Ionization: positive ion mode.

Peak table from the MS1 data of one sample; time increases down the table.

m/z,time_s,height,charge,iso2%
628.535,1008,3.6e1,-,-
560.469,1008,3.5e1,-,-
659.593,1008,2.4e1,-,-
639.624,1008,2.2e1,-,-
527.518,1008,1.8e1,-,-
636.590,1008,6.1e1,-,-
552.137,1008,3.2e1,-,-
558.456,1008,2.3e1,-,-
532.456,1008,2.2e1,-,-
664.606,1009,5.5e1,-,-
607.540,1009,4.8e1,-,-
690.628,1009,4.6e1,-,-
702.634,1009,3.5e1,-,-
672.602,1009,2.9e1,-,-
721.536,1009,2.4e1,-,-
519.426,1009,2.1e1,-,-
559.070,1009,1.9e1,-,-
557.432,1009,1.9e1,-,-
392.278,1009,1.4e1,-,-
594.550,1009,8.1e1,-,-
620.562,1009,8.0e1,-,-
739.449,1009,6.7e1,-,-
590.516,1009,5.9e1,-,-
646.585,1009,5.6e1,-,-
616.528,1009,5.4e1,-,-
660.591,1009,5.1e1,-,-
579.532,1009,4.4e1,-,-
521.093,1009,2.2e1,-,-
484.458,1009,1.8e1,-,-
674.606,1010,4.9e1,1,-
652.603,1010,4.6e1,-,-
508.455,1010,2.5e1,-,-
561.485,1010,2.3e1,-,-
821.474,1010,2.3e1,-,-
664.614,1010,5.6e1,-,-
609.563,1010,4.6e1,-,-
621.383,1010,3.1e1,-,-
728.651,1010,2.2e1,-,-
633.555,1011,4.4e1,-,-
229.131,1011,3.6e1,-,-
215.125,1011,2.3e1,-,-
394.274,1011,1.7e1,-,-
724.597,1011,1.5e1,-,-
632.559,1011,6.6e1,-,-
636.600,1011,5.5e1,-,-
602.513,1011,5.1e1,-,-
643.541,1011,2.9e1,-,-
500.480,1011,1.8e1,-,-
578.525,1012,7.0e1,-,-
129.990,1012,4.3e1,-,-
574.488,1012,4.1e1,-,-
537.475,1012,4.1e1,-,-
427.270,1012,3.9e1,-,-
656.568,1012,3.5e1,-,-
659.582,1012,3.4e1,-,-
600.497,1012,2.9e1,-,-
744.663,1012,1.9e1,-,-
509.453,1012,1.8e1,-,-
566.521,1012,8.0e1,-,-
580.540,1012,7.5e1,-,-
646.573,1012,6.5e1,-,-
650.602,1012,6.4e1,-,-
638.602,1012,5.9e1,-,-
526.502,1012,3.9e1,1,-
525.477,1012,2.9e1,-,-
663.624,1012,2.8e1,-,-
399.291,1012,2.0e1,-,-
618.546,1013,7.6e1,1,-
648.588,1013,7.2e1,-,-
633.566,1013,4.5e1,-,-
690.619,1013,4.3e1,1,-
551.499,1013,3.9e1,-,-
565.503,1013,3.2e1,-,-
625.593,1013,2.8e1,-,-
667.639,1013,2.4e1,-,-
671.543,1013,1.6e1,-,-
631.539,1013,3.6e1,-,-
577.503,1013,3.6e1,-,-
689.635,1013,2.1e1,-,-
111.022,1013,1.6e1,-,-
273.153,1014,4.8e1,-,-
591.524,1014,4.2e1,-,-
588.508,1014,4.2e1,-,-
522.480,1014,4.1e1,-,-
575.492,1014,2.8e1,-,-
673.602,1014,2.1e1,-,-
552.510,1014,6.5e1,1,-
226.949,1014,5.8e1,-,-
597.572,1014,2.9e1,-,-
586.496,1014,2.9e1,-,-
401.917,1014,1.9e1,-,-
484.449,1014,1.7e1,-,-
636.588,1015,6.8e1,-,-
630.545,1015,5.5e1,-,-
554.524,1015,5.3e1,-,-
624.598,1015,4.7e1,-,-
656.553,1015,3.6e1,-,-
569.540,1015,3.6e1,-,-
571.441,1015,2.3e1,-,-
609.570,1015,5.1e1,-,-
